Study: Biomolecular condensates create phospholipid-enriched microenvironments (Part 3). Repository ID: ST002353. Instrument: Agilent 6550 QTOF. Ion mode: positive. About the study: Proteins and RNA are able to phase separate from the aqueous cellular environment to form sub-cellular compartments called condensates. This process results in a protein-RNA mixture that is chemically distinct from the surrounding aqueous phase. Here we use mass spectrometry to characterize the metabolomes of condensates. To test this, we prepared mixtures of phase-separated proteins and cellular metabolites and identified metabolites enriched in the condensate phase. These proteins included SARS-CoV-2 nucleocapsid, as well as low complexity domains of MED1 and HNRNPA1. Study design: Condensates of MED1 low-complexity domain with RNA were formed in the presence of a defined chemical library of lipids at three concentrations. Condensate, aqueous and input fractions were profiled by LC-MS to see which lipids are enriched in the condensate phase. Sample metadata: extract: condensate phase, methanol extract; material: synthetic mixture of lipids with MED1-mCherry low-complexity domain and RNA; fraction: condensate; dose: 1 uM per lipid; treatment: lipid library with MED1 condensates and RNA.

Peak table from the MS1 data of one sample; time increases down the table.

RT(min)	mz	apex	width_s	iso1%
8.59	219.174	1.3e4	40	-
8.59	283.264	1.3e4	34	-
8.59	213.149	1.3e4	51	-
8.59	215.129	1.1e4	28	-
8.59	261.242	9.4e3	27	-
8.59	223.170	9.3e3	9	-
8.59	256.263	9.3e3	20	-
8.59	308.188	9.2e3	23	-
8.59	275.237	8.9e3	7	-
8.59	432.240	8.6e3	22	-
8.59	308.280	8.4e3	17	-
8.59	386.255	8.2e3	12	-
8.59	95.085	8.2e3	22	-
8.59	372.240	7.3e3	17	-
8.59	115.050	7.1e3	6	-
8.59	253.215	7.1e3	9	-
8.59	355.287	6.7e3	9	-
8.61	774.590	2.9e4	73	30
8.61	292.191	2.8e4	65	-
8.61	238.144	2.7e4	63	-
8.61	266.212	2.1e4	64	-
8.61	307.300	2.0e4	60	-
8.61	674.463	1.9e4	50	54
8.61	252.240	1.8e4	59	-
8.61	353.233	1.8e4	68	-
8.61	335.331	1.8e4	54	-
8.61	792.630	1.8e4	32	61
8.61	149.060	1.7e4	53	-
8.61	265.180	1.3e4	35	-
8.61	391.284	1.3e4	35	-
8.61	278.182	1.2e4	36	-
8.61	369.242	1.2e4	50	-
8.61	285.242	1.2e4	28	-
8.61	276.189	1.2e4	24	-
8.61	299.222	1.2e4	31	-
8.61	111.090	1.2e4	27	-
8.61	257.211	1.1e4	24	-
8.61	239.126	1.1e4	11	-
8.61	249.185	1.1e4	35	-
8.61	243.160	1.1e4	27	-
8.61	250.988	1.1e4	19	-
8.61	282.279	1.1e4	20	-
8.61	678.507	1.1e4	7	-
8.61	238.225	1.1e4	23	-
8.61	257.176	1.0e4	34	-
8.61	163.076	9.7e3	24	-
8.61	228.232	9.6e3	24	-
8.61	328.213	9.6e3	23	-
8.61	259.198	9.1e3	24	-
8.61	287.229	8.8e3	10	-
8.61	327.289	8.7e3	24	-
8.61	253.179	8.5e3	13	-
8.61	254.222	8.5e3	11	-
8.61	308.120	8.5e3	8	-
8.61	342.015	8.2e3	8	-
8.61	102.091	8.0e3	8	-
8.61	302.232	7.4e3	7	-
8.61	256.193	7.3e3	6	-
8.61	275.256	7.2e3	7	-
8.61	279.230	6.9e3	7	-
8.61	281.248	6.6e3	5	-
8.62	263.235	2.5e4	74	-
8.62	338.342	2.5e4	46	-
8.62	154.086	2.0e4	59	-
8.62	269.210	1.9e4	55	-
8.62	269.247	1.8e4	66	-
8.62	227.163	1.7e4	55	-
8.62	161.096	1.7e4	56	-
8.62	203.106	1.7e4	66	-
8.62	239.164	1.5e4	53	-
8.62	289.251	1.3e4	34	-
8.62	210.118	1.3e4	39	-
8.62	297.278	1.2e4	34	-
8.62	89.034	1.2e4	8	-
8.62	88.039	1.2e4	7	-
8.62	125.071	1.1e4	26	-
8.62	236.129	1.1e4	14	-
8.62	207.066	1.1e4	19	-
8.62	341.198	1.0e4	23	-
8.62	153.093	1.0e4	12	-
8.62	284.294	9.5e3	17	-
8.62	279.269	9.2e3	22	-
8.62	211.132	8.5e3	10	-
8.62	143.118	7.9e3	5	-
8.62	341.304	7.7e3	8	-
8.62	313.145	7.7e3	12	-
8.62	273.208	7.7e3	5	-
8.62	376.214	7.6e3	6	-
8.62	145.098	7.3e3	4	-
8.64	162.004	4.0e4	9	-
8.64	261.085	3.7e4	9	-
8.64	696.438	3.6e4	11	36
8.64	410.254	3.6e4	7	29
8.64	255.123	2.7e4	39	-
8.64	222.120	2.5e4	66	-
8.64	269.139	2.1e4	56	-
8.64	148.060	2.0e4	10	-
8.64	249.221	1.9e4	59	-
8.64	255.232	1.8e4	61	-
8.64	394.260	1.5e4	6	-
8.64	442.281	1.4e4	6	-
8.64	220.143	1.4e4	36	-
8.64	370.256	1.3e4	51	-
8.64	253.143	1.2e4	35	-
8.64	313.273	1.2e4	41	-
8.64	299.258	1.2e4	35	-
8.64	220.095	1.1e4	9	-
8.64	217.084	1.1e4	7	-
8.64	371.318	1.1e4	24	-
8.64	259.158	8.5e3	9	-
8.64	358.222	8.4e3	14	-
8.64	303.198	7.9e3	9	-
8.64	301.228	7.7e3	12	-
8.64	267.230	7.2e3	4	-
8.64	359.184	7.1e3	6	-
8.64	314.271	6.9e3	8	-
8.66	219.100	2.5e4	32	-
8.66	118.050	1.8e4	18	-
8.66	205.085	1.8e4	35	-
8.66	197.154	1.6e4	54	-
8.66	428.266	1.6e4	6	-
8.66	199.169	1.5e4	58	-
8.66	206.078	1.5e4	25	-
8.66	222.148	1.2e4	33	-
8.67	742.394	2.3e4	7	-
8.67	277.104	2.2e4	8	-
8.67	233.078	1.6e4	12	-
8.67	728.454	1.1e4	4	-
8.69	234.085	2.5e4	11	-
8.69	131.046	1.6e4	5	-
8.69	286.065	1.5e4	5	-
8.69	791.562	9.8e3	5	-
8.72	155.081	3.0e4	20	-
8.72	703.428	1.9e4	6	-
8.74	358.211	1.3e4	5	-
8.79	626.456	1.5e4	18	-
8.84	680.497	2.0e4	10	-
8.92	144.065	1.9e4	10	-
8.92	742.393	1.1e4	6	-
8.94	510.319	3.8e4	9	26
8.96	778.400	2.1e4	10	-
8.96	168.102	1.3e4	20	-
8.96	976.449	1.1e4	6	-
8.97	114.065	4.0e4	10	-
8.97	88.038	3.6e4	14	-
8.97	111.090	1.1e4	20	-
8.97	335.145	1.0e4	19	-
8.97	426.214	9.2e3	18	-
8.97	183.076	8.1e3	7	-
8.97	588.297	7.4e3	4	-
8.99	205.083	3.8e4	16	-
8.99	216.123	2.5e4	11	25
8.99	280.190	1.1e4	20	-
8.99	396.239	9.5e3	6	-
8.99	74.059	9.0e3	8	-
8.99	116.106	7.9e3	16	-
8.99	206.081	7.4e3	17	-
8.99	410.219	7.0e3	9	-
8.99	240.205	6.5e3	17	-
8.99	301.141	6.4e3	16	-
8.99	278.209	5.7e3	11	-
9.01	740.464	2.4e4	16	41
9.01	190.072	2.3e4	20	-
9.01	180.088	2.2e4	13	-
9.01	412.234	2.0e4	9	-
9.01	197.154	1.6e4	25	-
9.01	261.084	1.6e4	9	-
9.01	162.004	1.5e4	10	-
9.01	430.245	1.4e4	8	-
9.01	129.065	1.3e4	20	-
9.01	190.090	1.2e4	20	-
9.01	217.083	1.1e4	18	-
9.01	233.078	1.0e4	18	-
9.01	444.260	9.8e3	7	-
9.01	183.101	9.7e3	19	-
9.01	709.017	8.8e3	13	-
9.01	713.013	8.7e3	4	-
9.01	711.015	8.6e3	5	-
9.01	376.993	7.7e3	5	-
9.01	250.988	6.9e3	17	-
9.01	198.151	6.4e3	17	-
9.01	416.218	5.8e3	17	-
9.01	339.228	5.3e3	7	-
9.02	176.055	3.6e4	22	-
9.02	102.055	2.6e4	18	-
9.02	260.167	2.2e4	27	-
9.02	253.043	1.6e4	7	-
9.02	213.087	1.5e4	9	-
9.02	297.241	1.4e4	20	-
9.02	234.085	1.4e4	20	-
9.02	178.072	1.3e4	19	-
9.02	254.175	1.3e4	19	-
9.02	286.064	1.2e4	11	-
9.02	307.198	1.2e4	12	-
9.02	402.235	1.2e4	11	-
9.02	364.099	1.1e4	6	-
9.02	265.086	1.1e4	19	-
9.02	354.079	1.0e4	6	-
9.02	64.015	1.0e4	19	-
9.02	379.249	9.5e3	18	-
